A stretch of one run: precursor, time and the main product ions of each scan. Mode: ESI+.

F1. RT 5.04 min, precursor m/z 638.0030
73.0233 121
80.0487 118
87.0377 123
89.0531 627
102.0598 324
111.0643 35
117.0823 44
124.0710 320
131.0603 57
133.0755 999
134.0792 59
144.0656 80
146.0823 126
155.0870 110
166.0772 46
175.0826 43
177.0983 414
221.1210 64

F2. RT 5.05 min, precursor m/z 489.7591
73.0233 394
80.0485 210
87.0376 201
89.0532 999
90.0565 59
102.0597 423
111.0641 38
115.0663 40
124.0710 308
131.0599 62
133.0754 985
134.0788 70
146.0822 93
155.0869 53
174.0591 38
177.0984 344
178.1014 37
221.1209 50

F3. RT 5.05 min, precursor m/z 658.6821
73.0233 79
80.0487 80
87.0377 122
89.0531 616
102.0598 207
124.0710 239
131.0598 68
133.0755 999
134.0788 69
144.0656 216
146.0822 138
155.0868 86
166.0771 141
177.0982 532
178.1017 58
188.0888 77
221.1211 156
481.2250 62

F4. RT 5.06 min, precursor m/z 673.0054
73.0232 53
80.0488 54
87.0376 91
89.0531 568
102.0596 170
124.0710 214
131.0600 65
133.0756 999
134.0790 65
144.0656 231
146.0825 131
155.0870 90
166.0769 184
175.0826 52
177.0983 557
188.0885 93
210.1000 57
221.1211 151

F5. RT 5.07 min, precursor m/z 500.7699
73.0239 374
80.0494 194
87.0384 168
89.0538 984
90.0570 41
102.0608 339
111.0657 41
115.0675 38
117.0834 41
124.0722 318
131.0610 43
133.0767 999
134.0802 76
146.0832 107
155.0887 52
177.0997 321
221.1231 49
261.0916 47

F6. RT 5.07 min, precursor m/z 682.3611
73.0241 97
80.0494 98
87.0385 118
89.0539 605
102.0608 261
117.0830 52
124.0722 285
131.0612 64
133.0768 999
134.0800 72
144.0671 116
146.0837 136
155.0884 126
166.0789 89
175.0838 52
177.0999 450
188.0901 54
221.1229 107

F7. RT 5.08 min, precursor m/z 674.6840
73.0238 76
80.0494 81
87.0386 106
89.0539 666
102.0607 186
124.0720 257
131.0611 70
133.0768 999
134.0806 62
144.0669 232
146.0836 146
155.0883 97
166.0783 152
177.0999 540
188.0900 98
221.1231 130
672.6560 72
672.9923 68

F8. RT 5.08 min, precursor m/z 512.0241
73.0240 367
80.0496 204
87.0384 176
89.0540 919
90.0574 43
102.0607 406
111.0652 45
117.0827 40
124.0720 304
131.0610 55
133.0768 999
134.0799 70
144.0669 49
146.0837 97
155.0882 53
177.0998 370
221.1228 54
481.2282 32

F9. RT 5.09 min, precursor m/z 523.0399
73.0250 350
80.0508 185
87.0399 196
89.0552 906
90.0586 46
102.0623 380
111.0669 42
115.0691 34
117.0851 36
124.0740 315
131.0625 53
133.0787 999
134.0821 63
144.0690 47
146.0857 120
155.0905 62
177.1024 365
221.1261 51

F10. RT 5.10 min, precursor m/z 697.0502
73.0249 94
80.0504 92
87.0398 121
89.0551 597
102.0621 272
117.0848 55
124.0740 286
131.0632 55
133.0787 999
134.0820 66
144.0692 104
146.0858 150
155.0908 123
166.0810 93
175.0866 54
177.1025 445
188.0928 52
221.1262 97

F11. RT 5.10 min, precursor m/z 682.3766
73.0252 100
80.0510 111
87.0397 146
89.0553 574
102.0623 293
117.0852 49
124.0740 316
131.0630 67
133.0787 999
134.0822 60
144.0688 73
146.0857 116
155.0907 121
166.0807 62
175.0865 51
177.1024 447
188.0936 41
221.1267 80

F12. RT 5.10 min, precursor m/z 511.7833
73.0251 331
80.0506 216
87.0395 174
89.0553 973
90.0591 43
102.0622 394
111.0670 47
115.0691 39
117.0849 49
124.0737 310
131.0636 58
133.0788 999
134.0821 62
146.0858 93
155.0905 69
177.1023 365
178.1051 38
221.1259 64

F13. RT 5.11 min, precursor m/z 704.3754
73.0249 63
80.0506 62
87.0397 124
89.0552 644
102.0620 180
124.0739 257
131.0630 62
133.0786 999
134.0821 75
144.0690 226
146.0857 139
155.0903 102
166.0815 166
177.1026 534
188.0929 111
221.1260 160
702.0159 82
702.3513 96

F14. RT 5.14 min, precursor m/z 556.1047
73.0312 287
80.0574 172
87.0472 172
89.0627 890
90.0661 46
102.0708 398
111.0763 40
115.0788 32
117.0947 46
124.0844 341
131.0738 58
133.0899 999
134.0935 72
144.0808 47
146.0982 125
155.1036 77
177.1173 357
221.1449 60

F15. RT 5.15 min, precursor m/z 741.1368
73.0311 82
80.0572 83
87.0470 110
89.0627 555
102.0708 243
117.0945 58
124.0843 285
131.0737 64
133.0899 999
134.0928 74
144.0811 115
146.0981 158
155.1036 132
166.0954 82
175.1013 59
177.1172 466
188.1086 53
221.1450 104

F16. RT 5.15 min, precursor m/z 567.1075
73.0312 214
80.0572 155
87.0471 134
89.0627 718
102.0708 349
111.0763 38
117.0945 46
124.0844 346
131.0739 57
133.0899 999
134.0935 69
144.0814 54
146.0982 145
155.1036 87
175.1013 39
177.1174 382
178.1208 36
221.1450 65

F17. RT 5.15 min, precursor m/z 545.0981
73.0310 270
80.0571 177
87.0470 197
89.0626 908
90.0663 47
102.0708 423
111.0762 51
117.0949 47
124.0845 319
131.0739 59
133.0898 999
134.0929 58
144.0810 59
146.0979 122
155.1037 71
177.1173 395
178.1210 42
221.1448 53

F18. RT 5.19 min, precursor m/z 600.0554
73.0219 208
80.0472 148
87.0360 159
89.0514 710
90.0548 39
102.0579 358
117.0796 43
124.0686 355
131.0574 63
133.0730 999
134.0763 62
144.0627 45
146.0795 148
155.0838 105
168.0903 40
175.0791 38
177.0948 392
221.1166 68

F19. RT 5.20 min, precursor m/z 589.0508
73.0219 204
80.0471 158
87.0358 155
89.0515 743
90.0549 39
102.0578 395
111.0620 40
117.0800 42
124.0686 375
131.0574 60
133.0730 999
134.0761 67
146.0795 154
155.0837 95
177.0948 373
221.1167 64
464.1731 51
465.1793 46

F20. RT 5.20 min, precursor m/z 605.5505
73.0220 160
80.0471 137
87.0360 136
89.0514 707
102.0578 313
124.0686 324
131.0571 65
133.0729 999
134.0763 64
144.0629 129
146.0795 159
155.0837 82
166.0730 105
168.0904 57
177.0949 457
221.1167 104
437.1929 63
481.2145 62

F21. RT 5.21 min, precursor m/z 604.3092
73.0219 148
80.0473 133
87.0360 138
89.0514 680
102.0578 314
124.0686 332
131.0573 61
133.0730 999
134.0760 69
144.0629 117
146.0795 186
155.0839 89
166.0727 94
177.0949 453
221.1167 104
393.1709 53
437.1931 60
481.2155 50

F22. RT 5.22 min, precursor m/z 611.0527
73.0207 215
80.0458 155
87.0346 165
89.0500 774
90.0533 34
102.0562 372
111.0606 39
117.0778 55
124.0667 352
131.0554 58
133.0709 999
134.0741 65
146.0772 143
155.0816 96
168.0877 39
175.0763 37
177.0922 369
221.1132 58

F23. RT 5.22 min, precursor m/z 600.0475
73.0207 221
80.0457 165
87.0346 172
89.0500 759
90.0527 40
102.0563 409
113.0474 38
117.0778 43
124.0666 360
131.0553 67
133.0708 999
134.0740 69
146.0773 160
155.0813 105
168.0880 39
177.0922 381
178.0958 44
221.1134 54

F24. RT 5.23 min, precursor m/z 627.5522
73.0208 148
80.0459 133
87.0345 138
89.0500 718
102.0562 336
124.0667 340
131.0552 62
133.0708 999
134.0742 58
144.0604 133
146.0773 169
155.0814 95
166.0712 80
168.0879 60
177.0921 459
221.1133 95
437.1858 54
481.2073 51

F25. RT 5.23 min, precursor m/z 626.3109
73.0207 152
80.0459 132
87.0347 141
89.0500 709
102.0563 346
124.0667 334
131.0552 64
133.0709 999
134.0743 67
144.0605 117
146.0772 178
155.0816 92
166.0713 82
168.0880 58
177.0921 460
221.1132 99
437.1867 53
481.2076 50

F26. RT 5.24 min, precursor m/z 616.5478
73.0208 193
80.0460 178
87.0347 162
89.0500 788
102.0561 399
117.0782 54
124.0668 377
131.0556 69
133.0709 999
134.0742 60
144.0606 107
146.0773 156
155.0813 84
166.0707 54
168.0878 58
175.0764 44
177.0921 410
221.1138 87

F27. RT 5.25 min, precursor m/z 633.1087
73.0260 193
80.0516 169
87.0409 166
89.0564 724
102.0636 379
111.0682 41
113.0552 37
117.0861 51
124.0755 370
131.0646 65
133.0803 999
134.0839 65
146.0876 161
155.0924 106
168.0998 41
175.0889 41
177.1047 364
221.1290 60

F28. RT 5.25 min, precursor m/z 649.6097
73.0259 142
80.0516 127
87.0408 142
89.0563 676
102.0635 318
117.0860 53
124.0755 362
131.0646 61
133.0804 999
134.0837 62
144.0707 134
146.0878 178
155.0925 100
166.0828 81
168.1001 67
177.1047 474
221.1290 108
481.2420 48

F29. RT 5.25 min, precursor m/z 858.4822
73.0260 59
80.0518 60
87.0408 119
89.0563 476
102.0636 218
117.0864 70
124.0754 260
131.0647 77
133.0804 999
134.0836 73
144.0708 56
146.0876 172
155.0925 158
168.0999 67
175.0891 69
177.1047 499
199.1168 59
221.1288 130

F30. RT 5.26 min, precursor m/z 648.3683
73.0261 146
80.0517 137
87.0408 140
89.0563 660
102.0633 338
117.0861 58
124.0755 382
131.0645 59
133.0803 999
134.0839 84
144.0708 120
146.0878 183
155.0923 99
166.0832 62
168.0996 58
177.1047 462
178.1079 47
221.1288 100

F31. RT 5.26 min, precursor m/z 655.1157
73.0259 154
80.0516 132
87.0408 149
89.0563 633
102.0634 346
111.0681 35
117.0860 52
124.0754 368
131.0645 60
133.0803 999
134.0836 67
146.0876 175
155.0923 117
168.0999 42
175.0891 47
177.1046 385
178.1077 37
221.1288 67

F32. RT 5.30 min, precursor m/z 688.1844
73.0308 155
80.0569 137
87.0467 153
89.0623 639
102.0703 338
113.0625 37
117.0940 58
124.0837 373
131.0735 69
133.0892 999
134.0928 71
146.0973 174
155.1028 127
168.1110 49
175.1009 46
177.1163 391
178.1200 36
221.1437 69

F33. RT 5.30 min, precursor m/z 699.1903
73.0308 131
80.0569 123
87.0466 139
89.0622 589
102.0702 329
113.0625 38
117.0939 58
124.0836 376
131.0734 69
133.0891 999
134.0926 71
146.0971 174
155.1027 133
168.1107 53
175.1005 49
177.1164 417
178.1197 35
221.1434 73

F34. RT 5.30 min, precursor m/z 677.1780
73.0306 165
80.0569 149
87.0463 154
89.0622 645
102.0702 385
111.0757 38
113.0625 36
117.0937 66
124.0837 399
131.0734 69
133.0890 999
134.0921 62
146.0973 168
155.1026 118
168.1114 43
175.1003 42
177.1163 380
221.1427 58

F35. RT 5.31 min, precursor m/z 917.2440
73.0306 52
80.0569 64
87.0464 132
89.0622 472
102.0702 218
113.0625 49
117.0938 76
124.0837 273
131.0736 88
133.0892 999
134.0927 77
146.0974 171
155.1028 153
168.1110 72
175.1004 93
177.1163 519
199.1301 75
221.1434 138

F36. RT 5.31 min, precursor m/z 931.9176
73.0309 45
80.0568 55
87.0466 142
89.0622 462
102.0702 197
113.0625 45
117.0937 77
124.0837 244
131.0735 78
133.0892 999
134.0925 67
146.0973 184
155.1027 145
168.1110 82
175.1009 85
177.1164 512
199.1300 75
221.1435 130

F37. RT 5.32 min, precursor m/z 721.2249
73.0328 131
80.0591 120
87.0490 148
89.0646 579
102.0730 326
113.0655 40
117.0973 60
124.0871 369
131.0769 70
133.0928 999
134.0962 65
146.1014 193
155.1070 137
168.1156 58
175.1054 51
177.1212 422
199.1356 37
221.1498 74

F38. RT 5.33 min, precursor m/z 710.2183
73.0328 133
80.0591 132
87.0491 152
89.0647 610
102.0731 352
113.0657 44
117.0971 60
124.0871 398
131.0770 66
133.0928 999
134.0965 72
146.1014 193
155.1070 142
168.1157 58
175.1053 50
177.1213 405
178.1248 36
221.1493 73

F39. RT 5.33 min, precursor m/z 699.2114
73.0327 143
80.0590 146
87.0488 160
89.0646 642
102.0730 373
111.0782 40
113.0659 42
117.0973 65
124.0871 404
131.0770 65
133.0928 999
134.0964 75
146.1016 198
155.1068 130
168.1154 53
175.1055 51
177.1212 391
221.1496 62

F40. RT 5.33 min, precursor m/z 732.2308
73.0327 117
80.0591 113
87.0490 147
89.0647 566
102.0731 323
113.0656 42
117.0971 64
124.0871 378
131.0771 69
133.0928 999
134.0962 70
146.1012 195
155.1071 138
168.1156 56
175.1052 56
177.1213 426
199.1355 37
221.1497 78

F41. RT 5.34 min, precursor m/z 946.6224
80.0590 65
87.0490 140
89.0647 498
102.0730 203
113.0654 50
117.0969 81
124.0871 270
131.0770 93
133.0929 999
134.0965 69
146.1015 187
155.1070 145
168.1154 92
175.1055 86
177.1214 513
199.1359 67
221.1499 144
265.1779 49

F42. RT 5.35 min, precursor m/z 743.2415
73.0329 134
80.0592 118
87.0492 157
89.0649 593
102.0733 335
113.0657 45
117.0973 59
124.0874 381
131.0773 70
133.0932 999
134.0965 67
146.1016 186
155.1074 144
168.1161 59
175.1057 58
177.1216 420
199.1359 37
221.1503 80

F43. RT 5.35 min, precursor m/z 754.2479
73.0329 109
80.0593 109
87.0493 141
89.0649 534
102.0732 303
113.0661 41
117.0973 65
124.0874 363
131.0773 71
133.0931 999
134.0967 67
146.1017 202
155.1073 144
168.1159 63
175.1057 56
177.1216 422
199.1360 39
221.1500 82

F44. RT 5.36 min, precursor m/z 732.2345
73.0328 130
80.0593 131
87.0493 150
89.0649 612
102.0732 358
111.0790 36
113.0655 41
117.0974 68
124.0874 410
131.0772 77
133.0932 999
134.0963 62
146.1016 206
155.1072 139
168.1154 70
175.1056 60
177.1216 423
221.1502 74

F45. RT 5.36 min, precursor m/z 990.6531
80.0593 55
87.0490 140
89.0649 454
102.0731 175
113.0659 50
117.0975 90
124.0874 240
131.0771 101
133.0930 999
134.0966 69
146.1016 188
155.1073 140
168.1161 81
175.1058 91
177.1214 521
199.1361 76
221.1501 148
265.1789 47

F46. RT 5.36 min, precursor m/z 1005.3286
80.0591 54
87.0492 137
89.0649 480
102.0734 178
113.0658 58
117.0974 84
124.0874 257
131.0773 101
133.0931 999
134.0966 65
146.1017 184
155.1074 151
168.1157 85
175.1059 99
177.1216 543
199.1360 72
221.1503 145
265.1789 51

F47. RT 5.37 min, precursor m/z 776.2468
73.0314 111
80.0577 114
87.0474 149
89.0630 592
102.0711 320
113.0637 46
117.0950 71
124.0848 377
131.0747 74
133.0903 999
134.0938 66
146.0986 206
155.1042 142
168.1124 63
175.1024 60
177.1181 428
199.1318 44
221.1456 89

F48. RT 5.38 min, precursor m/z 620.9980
73.0314 210
80.0577 165
87.0473 160
89.0631 698
102.0712 426
111.0766 39
113.0635 35
117.0951 59
124.0849 418
131.0746 61
133.0904 999
134.0938 63
146.0986 167
155.1042 112
168.1125 36
175.1023 39
177.1180 365
221.1456 53

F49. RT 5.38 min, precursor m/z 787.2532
73.0314 99
80.0576 105
87.0472 139
89.0630 523
102.0712 292
113.0635 46
117.0949 67
124.0848 365
131.0745 75
133.0903 999
134.0938 63
146.0986 211
155.1042 152
168.1123 71
175.1021 65
177.1179 440
199.1319 49
221.1456 86

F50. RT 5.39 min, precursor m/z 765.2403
73.0313 103
80.0577 114
87.0476 156
89.0631 581
102.0712 337
111.0764 36
113.0639 43
117.0952 73
124.0847 352
131.0744 77
133.0903 999
134.0937 74
146.0986 209
155.1043 139
168.1126 68
175.1016 54
177.1180 426
221.1460 88

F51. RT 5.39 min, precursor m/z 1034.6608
80.0574 49
87.0474 142
89.0631 475
102.0711 161
113.0639 54
117.0949 88
124.0847 236
131.0746 101
133.0904 999
134.0940 71
146.0986 185
155.1041 134
168.1125 86
175.1020 99
177.1181 539
199.1323 72
221.1459 148
265.1732 56

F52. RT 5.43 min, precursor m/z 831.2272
73.0266 86
80.0524 98
87.0417 141
89.0573 519
102.0645 283
113.0562 49
117.0874 76
124.0767 367
131.0660 82
133.0817 999
134.0853 69
146.0890 237
155.0938 154
168.1016 86
175.0908 70
177.1064 471
199.1193 57
221.1313 95

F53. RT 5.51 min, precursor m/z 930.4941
73.0235 57
80.0489 71
87.0381 142
89.0534 496
102.0601 230
113.0518 51
117.0822 89
124.0714 294
131.0602 92
133.0759 999
134.0792 62
146.0829 220
155.0875 136
168.0941 94
175.0832 83
177.0988 500
199.1105 64
221.1215 123

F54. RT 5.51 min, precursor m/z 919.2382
73.0234 65
80.0489 73
87.0380 145
89.0535 485
102.0600 255
113.0513 51
117.0824 90
124.0713 305
131.0606 90
133.0760 999
134.0796 55
146.0829 227
155.0875 132
168.0943 96
175.0835 82
177.0988 462
199.1101 67
221.1213 117

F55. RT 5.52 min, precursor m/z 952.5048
73.0236 56
80.0490 62
87.0380 153
89.0534 496
102.0602 217
113.0516 52
117.0823 96
124.0714 305
131.0605 89
133.0759 999
134.0794 71
146.0828 214
155.0874 136
168.0942 106
175.0831 92
177.0989 534
199.1105 67
221.1219 141

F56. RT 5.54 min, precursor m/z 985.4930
80.0467 57
87.0353 137
89.0508 476
102.0571 189
113.0479 56
117.0787 89
124.0678 277
131.0568 95
133.0721 999
134.0752 62
146.0785 201
155.0830 120
168.0894 92
175.0779 93
177.0937 519
199.1042 63
221.1151 131
265.1372 50

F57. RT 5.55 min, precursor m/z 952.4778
73.0213 51
80.0467 60
87.0354 134
89.0507 522
102.0571 209
113.0475 56
117.0787 92
124.0678 303
131.0564 97
133.0721 999
134.0754 76
146.0783 224
155.0829 137
168.0895 84
175.0783 96
177.0936 495
199.1040 60
221.1154 140

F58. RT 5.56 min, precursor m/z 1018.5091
87.0354 149
89.0508 460
102.0572 172
113.0479 57
117.0789 95
124.0676 240
131.0564 97
133.0721 999
134.0753 74
144.0622 74
146.0784 179
155.0826 109
166.0725 72
168.0895 92
175.0776 98
177.0938 514
199.1042 68
221.1149 141

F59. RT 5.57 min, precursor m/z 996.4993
87.0355 133
89.0507 482
102.0571 188
113.0484 63
117.0791 96
124.0677 256
131.0565 87
133.0720 999
134.0749 72
144.0620 72
146.0785 189
155.0826 127
166.0720 70
168.0892 96
175.0777 91
177.0936 547
199.1045 73
221.1148 151

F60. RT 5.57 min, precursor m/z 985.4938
80.0468 64
87.0352 118
89.0507 528
102.0570 176
117.0790 89
124.0675 266
131.0562 100
133.0720 999
134.0750 54
144.0622 84
146.0781 177
155.0832 114
166.0727 74
168.0898 83
175.0777 85
177.0936 507
199.1045 61
221.1149 145

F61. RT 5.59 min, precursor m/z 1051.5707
87.0390 149
89.0546 544
102.0616 155
113.0532 62
117.0842 92
124.0733 203
131.0618 95
133.0779 999
144.0686 105
146.0850 175
155.0899 99
166.0800 118
168.0964 79
175.0858 98
177.1014 563
188.0916 69
221.1248 168
265.1482 62

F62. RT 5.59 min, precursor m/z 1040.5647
87.0388 131
89.0547 482
102.0616 137
117.0836 98
124.0731 225
131.0623 92
133.0779 999
134.0810 60
144.0683 115
146.0853 176
155.0900 100
166.0797 104
168.0962 83
175.0859 87
177.1015 542
188.0921 82
190.1086 58
221.1251 166

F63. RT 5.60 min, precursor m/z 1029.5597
87.0395 137
89.0547 492
102.0613 163
117.0836 90
124.0733 231
131.0621 107
133.0779 999
144.0679 121
146.0851 197
155.0897 111
166.0799 118
168.0964 99
175.0856 104
177.1014 588
188.0917 86
199.1133 69
221.1247 167
357.2587 63

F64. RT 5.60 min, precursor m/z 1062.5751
87.0391 137
89.0547 483
102.0615 144
113.0532 74
117.0842 114
124.0734 229
131.0622 89
133.0779 999
144.0686 114
146.0848 155
155.0899 90
166.0799 125
168.0966 91
175.0860 100
177.1017 530
188.0918 106
221.1247 180
265.1484 70

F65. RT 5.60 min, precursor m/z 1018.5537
87.0393 145
89.0548 542
102.0618 194
117.0841 98
124.0732 232
131.0620 104
133.0779 999
134.0811 68
144.0683 136
146.0845 184
155.0890 101
166.0805 143
168.0967 114
175.0851 118
177.1011 561
188.0919 102
199.1129 78
221.1248 210

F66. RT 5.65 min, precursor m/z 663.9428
73.0257 190
80.0515 134
87.0406 153
89.0562 665
102.0633 385
117.0858 55
124.0754 390
131.0645 67
133.0801 999
134.0833 68
144.0707 144
146.0874 216
155.0921 100
166.0830 117
168.0995 76
177.1044 483
188.0949 74
221.1291 120

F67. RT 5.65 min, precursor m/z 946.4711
89.0562 70
102.0636 29
124.0758 30
133.0804 136
144.0714 36
146.0876 26
166.0832 36
177.1045 77
188.0949 21
221.1318 20
339.2543 90
340.2575 20
357.2638 999
358.2675 249
359.2703 35
375.2725 60

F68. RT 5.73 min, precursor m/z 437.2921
109.0606 78
125.0931 104
133.0967 85
159.1146 87
193.0800 80
204.1705 972
258.1786 169
267.2011 755
268.2047 84
275.2078 159
276.1902 999
277.1938 239
321.2107 235
339.2214 534
397.2619 201
398.2672 105
435.2267 78
437.2932 322

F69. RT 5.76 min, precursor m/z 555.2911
73.0264 320
80.0527 139
85.0262 210
87.0418 148
89.0569 868
102.0644 414
122.0231 161
124.0762 373
130.0816 154
131.0657 206
133.0814 908
144.0717 175
146.0879 190
177.1054 464
274.1008 125
333.1929 260
413.2234 163
555.2915 999

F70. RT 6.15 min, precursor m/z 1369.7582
323.2707 75
341.2809 125
342.2873 33
359.2917 999
360.2953 245
361.2954 30
699.5677 58
700.5741 34
717.5752 53
718.5786 37

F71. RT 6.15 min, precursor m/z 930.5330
87.0433 48
89.0578 64
102.0671 54
124.0801 72
133.0840 136
146.0918 46
177.1108 121
221.1366 45
359.2937 110
376.3180 999
377.3207 326
381.2724 877
382.2779 96
399.2831 275
471.3486 51
551.3035 84
552.3000 51
739.5534 44

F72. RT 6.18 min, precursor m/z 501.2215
111.0802 94
123.0409 206
123.0801 180
131.0713 112
133.0866 174
137.0585 234
139.0746 91
142.9370 999
147.1177 89
179.1044 129
181.0822 167
197.0777 109
223.0910 95
239.1224 146
255.1143 112
261.1119 101
498.1761 112
501.2177 95

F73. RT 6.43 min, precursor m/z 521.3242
95.0854 374
107.0842 371
109.0993 433
119.0843 303
121.0996 406
133.0991 313
135.1152 299
147.1163 430
159.1158 283
161.1310 487
175.1457 555
177.1623 293
189.1612 529
203.1771 999
215.1777 349
301.1433 264
337.1011 862
423.3569 296

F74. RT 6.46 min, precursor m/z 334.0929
105.0327 457
106.0361 43
149.0582 999
150.0616 100
160.9894 36
179.0000 38
197.0099 34
215.0207 21

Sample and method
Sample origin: Homo sapiens
Acquired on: maXis
Sample: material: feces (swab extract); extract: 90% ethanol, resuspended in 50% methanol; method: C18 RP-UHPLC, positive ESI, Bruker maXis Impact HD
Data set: feeding study
